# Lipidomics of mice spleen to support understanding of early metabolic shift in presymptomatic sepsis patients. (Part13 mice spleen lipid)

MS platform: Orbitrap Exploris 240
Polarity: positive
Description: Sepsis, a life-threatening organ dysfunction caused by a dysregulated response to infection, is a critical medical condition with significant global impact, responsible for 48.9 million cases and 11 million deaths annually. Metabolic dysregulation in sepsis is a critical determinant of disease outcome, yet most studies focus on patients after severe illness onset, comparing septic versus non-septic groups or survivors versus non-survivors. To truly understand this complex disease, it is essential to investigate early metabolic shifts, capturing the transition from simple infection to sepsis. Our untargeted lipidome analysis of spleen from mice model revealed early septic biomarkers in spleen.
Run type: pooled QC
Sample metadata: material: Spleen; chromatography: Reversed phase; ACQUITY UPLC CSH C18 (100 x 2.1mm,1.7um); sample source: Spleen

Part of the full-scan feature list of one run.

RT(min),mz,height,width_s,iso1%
16.40,408.368,1.8e5,10,-
16.41,778.577,2.7e5,6,-
16.41,758.669,2.4e5,6,-
16.41,892.542,1.9e5,407,-
16.41,584.474,1.9e5,11,-
16.42,203.086,7.4e5,5,-
16.42,889.800,3.4e5,4,-
16.42,556.442,2.8e5,137,-
16.42,938.701,2.6e5,5,-
16.42,849.520,2.3e5,4,-
16.42,973.742,2.3e5,3,-
16.42,608.385,2.1e5,7,-
16.42,748.541,2.1e5,3,-
16.42,1006.720,1.9e5,9,-
16.43,915.815,5.6e5,3,-
16.43,941.828,4.3e5,3,-
16.43,440.358,3.2e5,8,-
16.43,964.715,3.1e5,7,86
16.43,743.546,2.7e5,8,-
16.43,957.932,2.2e5,3,-
16.43,817.608,2.1e5,8,-
16.44,968.864,2.8e5,4,60
16.44,970.878,2.6e5,5,70
16.45,926.817,1.7e6,5,72
16.45,740.220,1.8e5,12,-
16.47,982.880,6.2e5,5,74
16.47,931.774,4.9e5,5,65
16.47,1174.330,4.3e5,3,212
16.47,947.740,3.3e5,7,-
16.50,1010.808,2.3e5,3,130
16.53,810.755,6.0e5,9,55
16.53,866.818,4.3e5,8,58
16.53,836.770,4.0e5,5,54
16.53,815.710,3.3e5,8,59
16.53,1128.989,2.8e5,4,94
16.54,862.786,5.6e5,6,63
16.54,867.742,2.7e5,6,75
16.54,841.726,2.0e5,6,63
16.55,952.833,2.0e5,9,51
16.57,888.802,5.4e5,6,64
16.57,1211.841,5.1e5,4,178
16.57,893.757,2.6e5,6,63
16.57,945.867,2.3e5,5,-
16.58,914.816,2.1e5,5,68
16.58,1211.340,1.9e5,3,-
16.59,954.840,2.2e5,13,-
16.67,1248.850,4.2e5,3,165
16.67,720.537,1.7e5,5,-
16.68,892.833,1.8e6,4,68
16.68,871.715,1.6e6,4,65
16.68,829.725,9.1e5,5,64
16.68,917.829,3.7e5,4,-
16.68,759.569,2.2e5,5,-
16.68,739.549,2.1e5,5,68
16.68,790.586,1.9e5,3,-
16.69,880.832,1.8e6,4,50
16.69,930.847,1.5e6,5,64
16.69,866.818,4.9e5,5,81
16.69,845.700,4.3e5,5,59
16.69,767.564,2.5e5,7,-
16.69,992.740,2.2e5,5,54
16.69,452.395,2.2e5,102,-
16.69,694.521,1.9e5,7,-
16.69,540.447,1.7e5,276,39
16.70,928.832,1.8e6,5,67
16.70,202.078,1.5e6,4,10
16.70,949.759,3.2e5,5,77
16.70,956.862,2.9e5,4,-
16.70,970.880,2.7e5,5,84
16.70,203.086,2.7e5,5,-
16.70,943.843,2.0e5,5,-
16.70,772.568,1.9e5,5,-
16.71,984.895,7.5e5,4,71
16.71,933.790,5.6e5,4,60
16.71,723.535,2.8e5,122,-
16.71,1085.326,2.2e5,3,98
16.72,710.395,2.1e5,247,-
16.75,1285.860,3.2e5,3,179
16.79,843.742,1.9e5,8,-
16.83,894.849,4.4e5,7,69
16.83,864.800,2.6e5,7,63
16.84,838.786,5.5e5,8,50
16.84,890.816,3.3e5,5,57
16.84,946.880,2.5e5,5,69
16.84,916.830,2.3e5,5,54
16.84,1322.870,2.1e5,3,185
16.86,1332.318,1.1e6,3,-
16.86,680.634,8.5e5,4,50
16.86,1354.251,6.7e5,5,107
16.86,1316.295,5.1e5,3,95
16.86,1026.996,4.7e5,4,87
16.86,696.608,3.0e5,5,62
16.86,674.672,2.2e5,3,-
16.86,717.725,1.7e5,3,48
16.87,1326.280,4.0e5,3,103
16.87,1337.264,3.9e5,5,-
16.87,700.598,3.7e5,10,-
16.87,548.504,2.4e5,8,46
16.87,703.710,2.2e5,3,39
16.87,1331.231,1.7e5,5,91
16.92,1359.877,1.9e5,3,153
16.94,930.849,4.9e5,5,66
16.94,986.911,2.5e5,5,73
16.94,935.807,1.9e5,5,66
16.95,904.833,1.4e6,5,65
16.95,878.817,1.1e6,4,58
16.95,960.895,9.0e5,5,69
16.95,934.879,7.5e5,5,66
16.95,909.789,6.6e5,5,67
16.95,883.773,6.1e5,4,53
16.95,925.762,3.9e5,4,62
16.95,946.880,3.2e5,4,55
16.95,899.746,2.8e5,4,62
16.95,920.864,2.5e5,5,68
16.96,852.802,8.5e5,5,59
16.96,908.864,5.9e5,5,66
16.96,857.757,4.6e5,5,55
16.96,873.731,2.1e5,4,58
17.17,1028.954,2.2e5,4,90
17.22,880.833,5.7e5,5,66
17.22,936.895,4.1e5,4,71
17.22,885.789,2.8e5,4,69
17.45,908.864,4.3e5,4,53
17.45,964.927,2.7e5,5,76
17.45,913.820,2.1e5,5,57
17.67,936.895,1.8e5,7,74
17.78,1195.124,4.2e5,4,86
18.03,1263.187,6.9e5,4,96
18.03,1284.117,1.9e5,4,94
18.05,459.362,1.9e5,177,-
18.23,473.377,2.1e5,186,-
18.23,1331.250,2.0e5,5,108
19.30,371.240,4.2e5,246,-
19.89,228.105,7.7e5,188,-
20.54,722.582,2.0e5,274,-
20.62,817.610,2.0e5,3,-
20.69,721.579,4.4e5,276,-
20.73,243.942,2.2e5,168,-
20.97,216.923,3.6e5,209,-
21.00,217.105,3.2e5,39,-
21.01,295.957,5.5e5,7,10
21.01,272.944,5.3e5,7,14
21.01,304.300,5.2e5,11,20
21.01,368.425,3.6e5,6,22
21.01,488.301,3.2e5,3,-
21.01,408.919,3.1e5,7,17
21.01,332.331,2.4e5,16,21
21.01,284.331,1.9e5,6,-
21.02,279.179,2.2e5,5,-
21.03,226.952,1.4e6,9,3
21.03,430.914,6.7e5,6,6
21.03,362.926,4.6e5,7,-
21.03,395.411,3.7e5,3,27
21.03,498.901,3.6e5,5,-
21.03,566.889,3.4e5,5,-
21.03,242.925,2.7e5,6,-
21.03,634.876,2.7e5,5,-
21.03,476.907,1.8e5,7,-
21.04,288.922,8.2e5,12,4
21.04,424.897,3.3e5,8,-
21.04,492.884,2.3e5,7,-
21.04,304.895,2.2e5,11,-
21.04,702.864,2.0e5,5,-
21.04,544.894,1.8e5,5,18
21.05,560.871,2.0e5,5,-
21.05,220.935,2.0e5,19,-
21.05,628.859,1.9e5,5,-
21.31,736.543,3.2e5,3,-
21.31,488.301,2.4e5,3,-
21.31,415.212,2.3e5,3,-
21.31,379.014,2.1e5,3,-
